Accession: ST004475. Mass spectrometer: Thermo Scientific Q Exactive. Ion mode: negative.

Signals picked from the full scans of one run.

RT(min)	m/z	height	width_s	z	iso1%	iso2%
7.71	140.963	3.4e5	5	-	-	-
7.71	100.004	6.3e4	111	-	-	-
7.71	133.033	5.4e4	9	-	-	-
7.71	410.563	3.3e4	11	2	53	-
7.73	247.971	5.6e4	20	-	-	-
7.74	141.071	3.4e5	2	-	-	-
7.75	214.033	3.3e4	22	-	-	-
7.76	141.071	3.3e5	3	-	-	-
7.76	132.965	1.6e5	8	-	-	-
7.76	123.857	8.1e4	18	-	-	-
7.77	133.063	2.2e5	2	-	-	-
7.77	88.040	1.7e5	29	-	-	-
7.77	236.015	5.3e4	19	-	-	-
7.77	128.045	5.1e4	210	-	-	-
7.80	140.963	3.3e5	11	-	-	-
7.80	125.854	7.4e4	8	-	-	-
7.81	140.963	2.7e5	5	-	-	-
7.84	156.998	6.3e4	140	-	-	-
7.85	83.001	3.6e4	7	-	-	-
7.86	141.070	2.4e5	4	-	-	-
7.87	125.946	6.5e4	7	-	-	-
7.87	125.855	5.6e4	10	-	-	-
7.91	227.794	3.4e4	17	-	-	-
7.92	141.071	3.2e5	3	-	-	-
7.95	123.858	9.5e4	10	-	-	-
7.96	160.061	1.5e5	14	-	-	-
7.97	299.202	3.6e4	79	-	-	-
7.99	141.071	3.2e5	5	-	-	-
7.99	176.984	3.7e4	142	-	-	-
8.00	223.798	2.9e5	46	-	-	-
8.02	394.136	3.7e4	7	-	-	-
8.05	121.072	3.0e4	33	-	-	-
8.07	123.859	8.3e4	5	-	-	-
8.07	125.855	6.3e4	5	-	-	-
8.07	83.001	4.6e4	4	-	-	-
8.07	178.815	4.0e4	40	-	-	-
8.09	162.960	5.0e4	36	-	-	-
8.10	141.070	3.0e5	4	-	-	-
8.10	293.176	8.1e4	182	-	-	-
8.11	204.971	1.3e5	96	-	-	-
8.12	140.963	3.3e5	4	-	-	-
8.12	243.010	8.1e4	198	-	-	-
8.12	83.001	5.4e4	21	-	-	-
8.12	217.108	3.8e4	5	-	-	-
8.13	352.946	3.2e4	19	-	-	-
8.15	141.070	3.4e5	5	-	-	-
8.19	132.966	4.1e4	8	-	-	-
8.19	227.794	3.7e4	30	-	-	-
8.21	175.036	2.5e5	6	-	-	-
8.21	83.001	5.2e4	29	-	-	-
8.22	140.963	2.9e5	4	-	-	-
8.22	242.176	8.5e4	120	-	-	-
8.22	291.145	4.7e4	115	-	-	-
8.23	141.071	3.0e5	6	-	-	-
8.23	125.946	6.5e4	13	-	-	-
8.23	219.562	5.7e4	6	-	-	-
8.23	228.932	4.0e4	39	-	-	-
8.23	275.114	3.5e4	42	-	-	-
8.23	628.056	3.1e4	5	-	-	-
8.24	382.550	3.0e5	7	-	-	-
8.24	606.074	1.7e5	8	1	24	-
8.24	245.845	7.8e4	49	-	-	-
8.24	302.533	7.3e4	7	-	-	-
8.24	83.049	5.5e4	27	-	-	-
8.24	289.129	4.7e4	43	-	-	-
8.25	383.052	6.1e4	7	-	-	-
8.27	206.058	6.1e4	6	-	-	-
8.28	413.124	9.9e4	5	-	-	-
8.29	215.838	2.8e5	138	-	-	-
8.29	179.038	1.8e5	17	-	-	-
8.29	84.028	1.3e5	192	-	-	-
8.29	123.947	9.8e4	13	-	-	-
8.29	403.556	9.5e4	5	-	-	-
8.29	273.134	4.8e4	158	-	-	-
8.29	217.108	4.7e4	12	-	-	-
8.29	335.171	3.1e4	45	-	-	-
8.30	247.843	8.1e4	28	-	-	-
8.30	304.115	7.5e4	8	-	-	-
8.30	182.921	3.1e4	28	-	-	-
8.34	182.922	6.7e4	20	-	-	-
8.34	202.029	4.6e4	57	-	-	-
8.34	148.950	3.0e4	54	-	-	-
8.35	226.801	1.3e5	48	-	-	-
8.35	84.022	3.1e4	190	-	-	-
8.36	92.025	4.7e4	68	-	-	-
8.36	176.817	3.8e4	40	-	-	-
8.37	154.062	2.8e5	73	-	-	-
8.37	180.923	2.0e5	28	-	-	-
8.37	123.858	9.4e4	33	-	-	-
8.37	125.855	7.2e4	28	-	-	-
8.37	238.877	6.0e4	59	-	-	-
8.38	136.863	2.9e5	47	-	-	-
8.38	231.087	7.7e4	169	-	-	-
8.39	178.963	1.9e5	7	-	-	-
8.39	182.922	7.4e4	10	-	-	-
8.40	98.956	3.5e5	7	-	-	-
8.40	200.945	2.8e5	8	-	-	-
8.40	118.942	9.1e4	8	-	-	-
8.40	260.873	8.5e4	5	-	-	-
8.40	136.862	7.9e4	51	-	-	-
8.40	194.928	7.2e4	5	-	-	-
8.40	98.964	6.7e4	7	-	-	-
8.40	238.891	6.7e4	5	-	-	-
8.40	138.860	6.2e4	39	-	-	-
8.40	156.912	4.3e4	29	-	-	-
8.40	240.938	4.1e4	8	-	-	-
8.40	181.938	3.1e4	10	-	-	-
8.40	184.919	3.1e4	23	-	-	-
8.41	282.948	1.2e5	8	-	-	-
8.41	216.909	1.2e5	5	-	-	-
8.41	97.959	5.4e4	7	-	-	-
8.41	276.931	4.4e4	8	-	-	-
8.41	159.887	4.2e4	25	-	-	-
8.41	342.876	3.1e4	7	-	-	-
8.46	140.963	3.5e5	4	1	5	-
8.46	151.026	5.4e4	51	-	-	-
8.46	189.052	3.4e4	7	-	-	-
8.47	179.038	1.8e5	7	-	-	-
8.47	192.988	4.9e4	8	-	-	-
8.47	613.140	3.7e4	6	-	-	-
8.48	103.957	2.5e5	61	-	-	-
8.49	106.041	1.1e5	86	-	-	-
8.52	141.071	3.4e5	2	-	-	-
8.54	270.003	1.3e5	57	-	-	-
8.56	141.071	3.3e5	3	-	-	-
8.56	428.059	3.4e4	9	-	-	-
8.56	393.541	3.2e4	7	-	-	-
8.59	383.052	1.7e5	6	-	-	-
8.59	219.562	7.5e4	6	2	24	-
8.59	271.998	5.1e4	53	-	-	-
8.59	766.108	3.8e4	8	-	-	-
8.60	440.132	4.1e4	5	-	-	-
8.62	141.071	3.2e5	13	-	-	-
8.62	123.946	6.8e4	13	-	-	-
8.62	175.025	5.8e4	9	-	-	-
8.62	83.049	4.6e4	36	-	-	-
8.63	171.006	3.6e5	10	-	-	-
8.63	302.534	9.4e4	7	2	21	-
8.64	174.016	6.6e4	9	-	-	-
8.64	628.056	5.2e4	7	-	-	-
8.65	105.955	1.3e5	55	-	-	-
8.66	125.855	4.7e4	13	-	-	-
8.68	122.033	1.8e5	10	-	-	-
8.71	217.072	5.1e4	12	-	-	-
8.71	664.107	3.7e4	11	-	-	-
8.71	684.084	3.5e4	9	-	-	-
8.74	540.053	1.7e5	9	1	16	-
8.75	141.070	2.8e5	5	-	-	-
8.76	229.012	5.3e4	10	-	-	-
8.76	744.105	5.2e4	10	1	30	-
8.76	83.001	4.2e4	12	-	-	-
8.78	83.050	4.1e4	10	-	-	-
8.78	125.946	3.5e4	8	-	-	-
8.80	220.996	5.4e4	52	-	-	-
8.81	140.964	2.6e5	5	-	-	-
8.81	182.922	4.1e4	11	-	-	-
8.81	283.029	3.7e4	52	-	-	-
8.82	123.946	5.1e4	12	-	-	-
8.82	256.996	4.3e4	42	-	-	-
8.83	141.071	3.1e5	6	-	-	-
8.86	299.006	9.0e4	52	-	-	-
8.86	323.029	8.5e4	10	-	-	-
8.86	613.140	6.9e4	7	1	26	-
8.86	97.931	4.5e4	27	-	-	-
8.87	174.992	2.8e5	59	-	-	-
8.87	132.982	4.7e4	41	-	-	-
8.87	337.001	3.7e4	10	-	-	-
8.88	140.963	3.1e5	7	-	-	-
8.88	100.926	8.2e4	29	-	-	-
8.90	218.006	1.5e5	53	1	23	-
8.91	144.916	7.3e4	20	-	-	-
8.94	141.071	2.6e5	6	-	-	-
8.94	587.029	9.2e4	7	-	-	-
8.96	122.033	1.5e5	2	-	-	-
8.97	140.963	2.3e5	11	-	-	-
8.98	165.019	2.1e5	14	1	9	-
8.98	141.070	2.0e5	5	-	-	-
8.98	140.963	1.5e5	2	-	-	-
8.98	187.905	5.8e4	25	-	-	-
8.99	118.927	5.9e4	18	-	-	-
8.99	141.921	3.8e4	23	-	-	-
9.01	205.072	1.3e5	10	-	-	-
9.03	135.895	6.2e4	18	-	-	-
9.04	175.061	1.2e5	67	-	-	-
9.05	173.045	1.4e5	91	-	-	-
9.05	203.056	6.9e4	48	-	-	-
9.07	161.046	2.5e5	13	1	7	-
9.07	191.056	9.0e4	19	-	-	-
9.07	198.954	6.4e4	23	-	-	-
9.07	156.997	3.9e4	21	-	-	-
9.08	275.125	3.3e5	6	1	11	-
9.08	117.929	2.8e5	27	-	-	-
9.08	136.892	1.8e5	17	-	-	-
9.08	189.040	7.3e4	26	-	-	-
9.08	118.927	6.8e4	15	-	-	-
9.08	162.931	3.5e4	11	-	-	-
9.09	129.019	2.3e5	35	-	-	-
9.09	98.972	1.9e5	11	-	-	-
9.09	96.976	1.5e5	22	-	-	-
9.10	131.035	2.2e5	13	-	-	-
